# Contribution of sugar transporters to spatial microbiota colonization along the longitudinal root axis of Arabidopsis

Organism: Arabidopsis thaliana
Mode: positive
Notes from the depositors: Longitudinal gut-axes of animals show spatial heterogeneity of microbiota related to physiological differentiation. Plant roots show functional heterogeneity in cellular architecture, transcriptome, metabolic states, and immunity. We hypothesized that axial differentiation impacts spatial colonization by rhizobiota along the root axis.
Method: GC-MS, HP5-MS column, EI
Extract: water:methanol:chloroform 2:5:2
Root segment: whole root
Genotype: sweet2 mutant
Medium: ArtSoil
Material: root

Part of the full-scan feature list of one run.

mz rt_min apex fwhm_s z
363.1 14.75 1.8e3 2 -
153.0 14.75 1.8e3 2 -
289.1 14.75 1.5e3 2 -
464.3 14.75 1.2e4 2 1
344.1 14.75 1.2e4 2 -
247.1 14.75 9.9e3 2 -
242.1 14.75 8.6e3 2 -
268.1 14.75 8.3e3 2 -
113.0 14.75 7.7e3 2 -
345.1 14.75 7.7e3 2 -
358.2 14.75 7.5e3 2 -
228.1 14.75 6.5e3 2 -
260.1 14.75 6.5e3 2 -
187.1 14.75 6.0e3 2 -
330.1 14.75 6.0e3 2 -
304.1 14.75 5.9e3 2 -
448.2 14.75 5.7e3 2 1
209.1 14.75 5.6e3 2 -
336.1 14.75 5.0e3 2 1
214.1 14.75 4.8e3 2 -
248.1 14.75 4.7e3 2 -
554.3 14.75 4.2e3 2 -
303.1 14.75 4.1e3 2 -
389.2 14.75 4.1e3 2 -
346.1 14.75 3.9e3 2 -
316.1 14.75 3.8e3 2 -
271.1 14.75 3.6e3 2 -
433.2 14.75 3.2e3 2 -
360.1 14.75 3.0e3 2 -
393.1 14.75 2.8e3 2 -
258.1 14.75 2.7e3 2 -
185.0 14.75 2.7e3 2 -
180.0 14.75 2.5e3 2 -
272.1 14.75 2.2e3 2 -
182.0 14.75 2.2e3 2 -
288.1 14.75 2.1e3 2 -
81.0 14.75 1.9e3 3 -
381.1 14.75 1.9e3 2 1
450.2 14.75 1.8e3 2 -
351.1 14.75 1.6e3 2 -
409.2 14.75 1.6e3 2 1
359.1 14.76 4.4e3 2 -
97.0 14.76 3.2e3 3 -
555.3 14.76 2.5e3 2 1
407.1 14.76 1.6e3 2 -
227.0 14.79 2.4e3 3 -
156.1 14.80 1.3e4 2 -
318.2 14.80 5.4e3 2 -
200.0 14.80 3.5e3 2 -
329.1 14.80 1.6e3 2 -
434.2 14.80 1.8e3 2 -
429.2 14.80 1.8e3 2 -
313.2 14.80 1.6e3 2 -
188.1 14.81 8.5e3 2 -
140.0 14.81 2.8e3 2 -
403.1 14.81 2.4e3 2 1
518.3 14.81 5.1e3 2 1
428.2 14.81 3.6e3 2 -
520.2 14.81 1.7e3 2 1
273.1 14.81 2.5e3 2 -
154.1 14.82 1.2e4 2 -
254.1 14.82 4.6e3 2 -
155.1 14.82 3.3e3 3 -
185.0 14.82 1.7e3 2 -
303.1 14.82 5.0e3 2 1
255.0 14.82 1.8e3 2 -
406.1 14.82 1.8e3 2 1
298.0 14.86 2.5e3 2 -
317.0 14.86 1.6e3 2 -
242.0 14.86 5.9e3 2 -
316.1 14.86 4.3e3 2 -
389.1 14.87 5.1e3 2 1
299.2 14.88 6.4e3 2 -
210.1 14.89 4.7e3 2 1
324.1 14.90 2.6e3 2 -
72.1 14.90 6.5e3 3 -
293.1 14.90 6.0e3 2 -
278.1 14.90 5.5e3 2 -
83.0 14.90 3.4e3 3 -
232.1 14.90 3.4e3 3 -
294.1 14.90 2.5e3 2 -
263.1 14.90 1.7e3 2 -
265.0 14.90 1.6e3 2 -
201.1 14.90 1.1e4 2 -
305.1 14.90 1.0e4 2 -
130.1 14.90 1.0e4 3 -
100.0 14.90 7.9e3 3 -
145.0 14.90 4.3e3 3 -
274.1 14.90 4.0e3 2 -
172.0 14.90 3.9e3 2 -
173.0 14.90 3.2e3 2 -
216.1 14.90 2.7e3 2 -
228.1 14.90 2.5e3 2 -
88.0 14.90 1.8e3 2 -
270.0 14.90 1.8e3 2 -
262.0 14.90 1.8e3 2 -
277.1 14.91 1.3e4 2 -
191.1 14.91 1.3e4 2 1
291.1 14.91 1.2e4 2 1
219.1 14.91 1.1e4 2 -
230.1 14.91 1.0e4 2 -
235.1 14.91 9.9e3 2 1
190.1 14.91 6.9e3 2 -
231.1 14.91 6.3e3 2 -
163.0 14.91 6.0e3 2 -
101.0 14.91 5.8e3 3 -
177.0 14.91 5.7e3 2 -
143.0 14.91 5.5e3 3 -
234.1 14.91 5.3e3 2 -
214.0 14.91 5.2e3 2 -
268.0 14.91 5.2e3 2 -
203.1 14.91 5.0e3 3 -
175.1 14.91 4.8e3 2 -
306.1 14.91 4.8e3 2 -
186.1 14.91 4.4e3 2 -
102.0 14.91 4.0e3 3 -
300.1 14.91 3.6e3 3 -
243.1 14.91 3.6e3 4 -
245.1 14.91 3.5e3 3 -
376.2 14.91 3.4e3 2 -
244.1 14.91 3.2e3 2 -
246.1 14.91 3.2e3 2 -
273.0 14.91 2.7e3 2 -
279.1 14.91 2.7e3 2 -
269.1 14.91 2.5e3 2 -
302.1 14.91 2.5e3 2 -
275.1 14.91 2.3e3 2 -
215.0 14.91 2.3e3 3 -
114.0 14.91 2.1e3 2 -
342.1 14.91 2.0e3 2 -
209.0 14.91 2.0e3 3 -
344.1 14.91 1.9e3 2 -
333.1 14.91 1.8e3 2 -
374.1 14.91 1.7e3 2 -
178.0 14.91 1.6e3 3 -
260.1 14.91 1.6e3 2 -
221.1 14.91 6.9e3 2 1
135.0 14.91 3.5e3 3 -
169.0 14.91 3.5e3 2 -
337.1 14.91 3.4e3 2 1
247.1 14.91 2.7e3 2 -
187.0 14.91 2.5e3 2 -
347.1 14.91 2.4e3 2 -
332.1 14.91 2.2e3 3 -
365.2 14.91 2.0e3 2 1
259.1 14.91 1.8e3 3 -
377.2 14.91 1.6e3 2 -
304.1 14.91 1.8e3 2 -
151.0 14.91 1.7e3 2 -
202.1 14.93 8.7e3 2 -
328.1 14.93 4.1e3 2 1
280.1 14.95 5.2e3 2 -
220.0 14.95 3.5e3 2 -
179.0 14.95 3.5e3 2 -
354.1 14.95 1.6e3 2 -
315.1 14.96 1.7e3 2 -
390.1 14.96 3.0e3 2 1
245.1 14.97 5.5e3 2 -
299.2 14.97 2.1e3 2 -
246.1 14.97 1.9e3 3 -
244.1 15.01 1.2e4 2 -
205.1 15.01 1.1e4 2 1
319.1 15.02 4.0e3 2 -
204.1 15.03 4.8e3 2 -
66.9 15.05 1.9e3 7 -
330.0 15.06 2.1e3 2 -
363.1 15.06 2.0e3 2 -
462.1 15.07 3.5e3 2 -
143.0 15.07 3.7e3 4 -
346.1 15.07 3.0e3 2 -
231.0 15.07 3.0e3 2 -
188.0 15.07 2.4e3 3 -
463.2 15.07 1.9e3 2 -
229.0 15.07 1.8e3 2 -
160.0 15.08 3.0e3 2 -
319.1 15.08 2.9e3 4 1
335.1 15.08 1.7e3 2 -
333.1 15.09 1.3e4 2 -
117.0 15.09 1.1e4 3 -
334.1 15.09 5.7e3 2 -
331.1 15.09 2.8e3 3 -
361.1 15.09 2.6e3 2 -
359.1 15.09 3.9e3 2 -
259.1 15.09 2.7e3 3 -
215.0 15.09 2.6e3 3 -
232.1 15.09 2.4e3 3 -
304.0 15.09 2.1e3 2 -
257.0 15.09 1.8e3 2 -
258.0 15.09 1.7e3 3 -
205.1 15.10 1.2e4 2 1
345.1 15.10 3.4e3 2 -
303.1 15.10 2.1e3 3 -
449.2 15.10 1.9e3 2 -
360.1 15.10 2.4e3 4 -
260.0 15.10 1.6e3 3 -
451.2 15.11 1.7e3 4 -
204.1 15.12 5.5e3 3 -
209.0 15.12 1.6e3 3 -
326.9 15.12 2.2e3 2 -
221.1 15.13 1.2e4 2 1
355.1 15.13 9.5e3 2 1
503.1 15.13 9.2e3 2 -
431.1 15.13 3.1e3 2 1
450.2 15.13 3.1e3 4 -
295.0 15.13 2.8e3 2 1
461.0 15.13 2.2e3 2 1
400.9 15.13 1.7e3 2 -
429.1 15.13 9.5e3 2 -
341.0 15.13 7.8e3 2 1
504.2 15.13 5.0e3 2 -
430.1 15.13 4.5e3 2 -
415.0 15.13 4.2e3 2 -
505.1 15.13 3.6e3 2 1
267.0 15.13 2.6e3 2 -
416.0 15.13 2.1e3 2 -
324.9 15.13 1.9e3 2 1
169.0 15.17 1.8e3 2 -
271.0 15.17 1.5e3 2 -
361.1 15.17 4.8e3 2 1
243.1 15.17 2.0e3 5 -
157.0 15.18 1.8e3 4 -
319.1 15.19 2.0e3 3 -
229.0 15.23 2.0e3 4 -
331.1 15.24 2.6e3 4 -
71.1 15.27 6.3e3 2 -
85.1 15.27 4.6e3 2 -
99.0 15.27 2.5e3 3 -
83.0 15.27 1.5e3 2 -
227.1 15.28 9.3e3 2 1
353.1 15.28 4.4e3 2 1
246.0 15.28 2.5e3 2 -
334.1 15.32 1.5e3 3 -
292.1 15.32 3.7e3 3 -
333.1 15.33 4.8e3 3 -
157.0 15.33 4.6e3 2 -
245.1 15.33 2.4e3 2 -
293.1 15.33 1.9e3 3 -
155.0 15.33 1.8e3 3 -
171.0 15.33 1.6e3 3 -
318.1 15.33 1.6e3 2 -
303.0 15.33 1.5e3 2 -
117.0 15.33 1.0e4 2 -
231.1 15.33 7.9e3 2 -
305.1 15.33 7.9e3 2 -
361.2 15.33 7.2e3 2 1
319.1 15.33 6.2e3 3 1
143.0 15.33 5.0e3 2 -
190.1 15.33 4.7e3 2 -
169.1 15.33 4.7e3 2 -
271.1 15.33 3.7e3 2 -
332.1 15.33 3.0e3 2 -
331.1 15.33 2.5e3 2 -
229.1 15.33 2.4e3 2 -
233.0 15.33 2.3e3 2 -
175.0 15.33 2.2e3 2 -
244.1 15.33 2.1e3 2 -
230.0 15.33 2.1e3 2 -
170.0 15.33 1.8e3 2 -
163.0 15.33 1.8e3 2 -
347.1 15.33 1.7e3 2 1
265.0 15.33 1.6e3 2 -
133.0 15.34 1.3e4 2 -
203.1 15.34 6.9e3 2 -
243.1 15.34 6.1e3 2 -
435.2 15.34 5.3e3 2 1
221.0 15.34 4.8e3 2 -
345.1 15.34 4.6e3 2 1
291.1 15.34 4.6e3 2 -
101.0 15.34 4.0e3 3 -
317.1 15.34 3.1e3 2 -
306.1 15.34 2.9e3 2 -
232.0 15.34 2.5e3 2 -
161.0 15.34 1.8e3 2 -
177.0 15.34 1.8e3 2 -
307.1 15.34 1.7e3 3 -
257.1 15.34 1.6e3 2 -
145.0 15.34 2.2e3 3 -
215.0 15.34 1.5e3 2 -
66.9 15.35 1.6e3 1 -
201.0 15.38 2.6e3 3 -
291.1 15.39 4.4e3 2 -
247.1 15.39 2.3e3 2 -
193.0 15.43 1.8e3 3 -
277.1 15.43 2.2e3 2 -
279.1 15.43 1.5e3 2 -
237.1 15.44 7.2e3 2 1
348.2 15.44 4.1e3 2 1
161.0 15.44 3.1e3 2 -
203.1 15.44 2.5e3 2 -
423.2 15.44 2.4e3 2 1
235.0 15.44 1.7e3 2 -
333.2 15.44 3.8e3 2 1
175.1 15.44 3.6e3 3 -
263.1 15.44 2.2e3 2 -
382.1 15.44 2.0e3 2 1
211.0 15.46 8.5e3 2 1
243.0 15.46 6.1e3 2 1
340.1 15.46 4.7e3 1 1
332.1 15.49 4.5e3 2 -
447.1 15.49 1.8e3 2 -
190.0 15.49 3.3e3 2 -
327.1 15.49 1.7e3 3 1
174.0 15.50 1.7e3 2 -
411.1 15.50 1.6e3 2 1
230.0 15.51 2.6e3 5 -
116.0 15.52 6.8e3 3 -
161.1 15.52 3.9e3 2 -
361.2 15.53 4.1e3 2 1
160.1 15.54 3.2e3 2 -
374.2 15.54 1.6e3 2 1
278.1 15.55 4.6e3 2 -
220.1 15.55 3.2e3 2 -
423.2 15.55 2.8e3 2 1
405.2 15.55 2.0e3 2 -
169.0 15.55 1.8e3 3 -
265.0 15.55 1.6e3 2 -
129.0 15.55 1.1e4 2 -
157.0 15.55 8.4e3 2 1
221.1 15.55 8.0e3 3 -
143.0 15.55 6.8e3 2 1
190.0 15.55 4.4e3 2 -
245.1 15.55 4.1e3 2 -
102.0 15.55 3.0e3 3 -
231.0 15.55 2.6e3 3 -
406.1 15.55 2.2e3 2 -
222.0 15.55 2.2e3 3 -
203.0 15.55 2.1e3 2 -
318.1 15.55 1.6e3 3 -
269.0 15.55 1.6e3 2 -
317.1 15.55 1.6e3 1 -
204.1 15.55 1.3e4 2 -
359.1 15.55 1.2e4 2 1
433.2 15.55 1.2e4 2 1
191.0 15.55 1.0e4 2 1
435.2 15.55 9.1e3 2 1
229.1 15.55 8.5e3 2 -
331.1 15.55 7.4e3 2 -
291.1 15.55 5.6e3 2 -
345.1 15.55 5.2e3 2 1
279.1 15.55 3.0e3 2 1
332.1 15.55 2.9e3 2 -
379.1 15.55 2.0e3 2 1
407.1 15.55 1.9e3 2 -
247.0 15.55 1.9e3 3 -
394.1 15.55 1.7e3 2 -
523.2 15.55 1.7e3 2 1
389.1 15.55 1.7e3 2 1
315.1 15.55 1.7e3 2 -
393.1 15.55 1.6e3 2 -
259.0 15.55 1.6e3 2 -
297.1 15.57 4.1e3 3 1
270.2 15.58 4.9e3 2 -
281.0 15.58 2.5e3 4 -
140.0 15.60 9.7e3 2 -
246.1 15.61 4.2e3 2 -
290.1 15.61 3.3e3 2 -
89.0 15.63 9.2e3 2 -
96.0 15.63 4.3e3 2 -
113.0 15.63 3.3e3 2 -
182.1 15.63 2.5e3 2 -
229.1 15.63 1.3e4 2 -
171.1 15.63 1.3e4 2 -
72.1 15.63 1.2e4 2 -
111.1 15.63 1.2e4 2 -
257.2 15.63 1.2e4 2 1
67.1 15.63 1.2e4 2 -
105.0 15.63 1.1e4 2 -
71.1 15.63 1.1e4 2 -
61.0 15.63 1.0e4 2 1
84.1 15.63 1.0e4 2 -
299.2 15.63 9.3e3 2 1
85.1 15.63 8.9e3 2 -
109.1 15.63 8.8e3 2 -
99.1 15.63 8.5e3 2 -
188.1 15.63 7.6e3 2 -
215.1 15.63 7.2e3 2 -
227.1 15.63 7.1e3 2 -
101.0 15.63 6.1e3 2 -
135.0 15.63 5.6e3 2 1
93.0 15.63 5.3e3 2 -
172.1 15.63 5.3e3 2 -
213.1 15.63 5.2e3 2 -
283.2 15.63 5.0e3 2 1
115.0 15.63 5.0e3 2 -
174.0 15.63 4.6e3 2 -
121.0 15.63 4.2e3 2 -
87.0 15.63 3.9e3 2 -
82.1 15.63 3.8e3 2 -
327.2 15.63 3.7e3 2 -
125.0 15.63 3.6e3 2 -
123.1 15.63 3.4e3 2 -
154.1 15.63 3.3e3 2 -
68.0 15.63 3.2e3 2 -
110.1 15.63 2.9e3 2 -
88.0 15.63 2.5e3 2 -
163.0 15.63 2.3e3 2 -
168.1 15.63 1.9e3 2 -
90.0 15.63 1.7e3 3 -
181.0 15.63 1.6e3 2 -
196.1 15.63 1.6e3 2 -
